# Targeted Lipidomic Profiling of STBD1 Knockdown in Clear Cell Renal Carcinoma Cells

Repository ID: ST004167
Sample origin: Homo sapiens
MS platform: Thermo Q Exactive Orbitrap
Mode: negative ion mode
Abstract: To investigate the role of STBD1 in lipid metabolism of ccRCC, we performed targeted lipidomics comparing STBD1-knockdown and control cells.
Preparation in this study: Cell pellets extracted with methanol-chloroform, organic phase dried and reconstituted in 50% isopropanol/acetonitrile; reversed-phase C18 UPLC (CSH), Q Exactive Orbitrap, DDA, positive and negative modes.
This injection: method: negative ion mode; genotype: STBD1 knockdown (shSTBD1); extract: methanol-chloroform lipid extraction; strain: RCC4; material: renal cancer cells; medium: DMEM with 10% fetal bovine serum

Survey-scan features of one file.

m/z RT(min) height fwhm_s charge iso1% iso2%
718.855 11.82 1.6e4 10 - - -
265.851 11.82 1.5e4 19 - - -
797.606 11.85 3.1e4 62 - - -
806.629 11.85 3.1e4 11 - - -
696.616 11.85 2.4e4 7 - - -
227.092 11.85 1.6e4 18 - - -
678.605 11.88 1.2e5 6 1 37 -
1008.713 11.88 1.0e5 6 1 64 -
972.736 11.88 6.2e4 6 - - -
668.576 11.88 5.8e4 6 1 58 -
1494.942 11.88 5.7e4 7 - - -
726.626 11.88 5.1e4 10 - - -
716.599 11.88 4.2e4 15 - - -
1265.981 11.88 2.1e4 16 - - -
1021.578 11.91 7.6e4 6 1 53 -
939.650 11.91 7.4e4 6 - - -
672.494 11.91 6.2e4 6 - - -
652.589 11.91 5.4e4 7 - - -
997.618 11.91 4.8e4 18 - - -
400.910 11.91 2.9e4 23 - - -
377.273 11.91 2.8e4 34 - - -
431.259 11.91 2.8e4 8 - - -
294.953 11.91 2.4e4 82 - - -
864.650 11.91 2.3e4 27 - - -
746.570 11.93 1.4e5 10 1 42 -
980.618 11.93 1.4e5 6 1 83 46
953.589 11.93 1.1e5 6 - - -
1058.635 11.93 1.0e5 6 1 51 -
1060.713 11.93 1.0e5 6 - - -
706.560 11.93 9.5e4 6 1 51 -
984.628 11.93 6.5e4 8 1 64 -
204.940 11.93 5.0e4 77 - - -
906.640 11.93 4.9e4 6 - - -
421.227 11.93 4.8e4 11 - - -
898.698 11.93 4.8e4 8 - - -
943.561 11.93 4.4e4 6 1 74 64
312.205 11.93 4.3e4 15 - - -
1048.602 11.93 4.2e4 6 - - -
1090.570 11.93 3.4e4 8 - - -
326.221 11.93 3.3e4 59 - - -
401.926 11.93 3.3e4 64 - - -
241.144 11.93 3.2e4 15 - - -
241.108 11.93 3.1e4 13 - - -
322.914 11.93 2.6e4 23 - - -
229.108 11.93 2.6e4 21 - - -
203.941 11.93 2.5e4 26 - - -
814.556 11.93 2.5e4 15 - - -
317.952 11.93 2.4e4 46 - - -
327.218 11.93 2.3e4 29 - - -
322.905 11.93 2.0e4 8 - - -
473.283 11.96 1.8e5 11 1 35 -
1292.867 11.96 7.6e4 6 - - -
473.307 11.96 3.8e4 270 - - -
201.940 11.96 3.4e4 42 - - -
207.139 11.96 3.2e4 18 - - -
304.914 11.96 3.0e4 15 - - -
1465.971 11.96 2.0e4 21 - - -
443.866 11.96 1.9e4 72 - - -
249.964 11.96 1.6e4 28 - - -
269.140 11.96 1.5e4 29 - - -
862.579 11.99 1.5e5 8 1 49 -
954.599 11.99 1.2e5 10 1 56 -
867.667 11.99 1.1e5 7 - - -
368.890 11.99 5.4e4 51 - - -
784.660 11.99 5.1e4 7 - - -
928.578 11.99 4.3e4 6 - - -
1044.538 11.99 3.8e4 8 - - -
857.564 11.99 3.7e4 13 - - -
387.239 11.99 3.2e4 16 - - -
469.913 11.99 3.1e4 28 - - -
306.938 11.99 2.5e4 62 - - -
485.349 11.99 2.4e4 23 - - -
255.197 11.99 2.3e4 21 - - -
255.124 11.99 2.2e4 14 - - -
265.951 11.99 2.2e4 23 - - -
257.212 11.99 2.1e4 42 - - -
742.576 12.01 1.4e5 13 1 43 -
848.617 12.01 1.3e5 8 1 58 -
780.593 12.01 1.2e5 8 1 44 -
908.561 12.01 1.0e5 11 1 45 -
934.578 12.01 8.8e4 18 1 50 -
912.671 12.01 6.3e4 21 1 64 -
976.549 12.01 6.0e4 13 1 63 -
1002.565 12.01 5.8e4 16 1 68 -
644.599 12.01 5.2e4 6 - - -
1383.874 12.01 4.7e4 8 - - -
898.532 12.01 4.3e4 8 - - -
830.548 12.01 3.6e4 13 - - -
1070.553 12.01 3.6e4 18 - - -
396.891 12.01 2.9e4 57 - - -
926.550 12.01 2.7e4 11 - - -
856.563 12.01 2.7e4 14 - - -
726.524 12.04 1.6e5 8 1 47 -
724.526 12.04 1.4e5 6 1 46 -
880.690 12.04 1.1e5 8 1 66 -
870.663 12.04 6.4e4 10 - - -
729.616 12.04 4.6e4 8 - - -
799.670 12.04 4.2e4 8 - - -
992.536 12.04 2.0e4 10 1 58 -
822.603 12.07 1.5e5 10 1 56 -
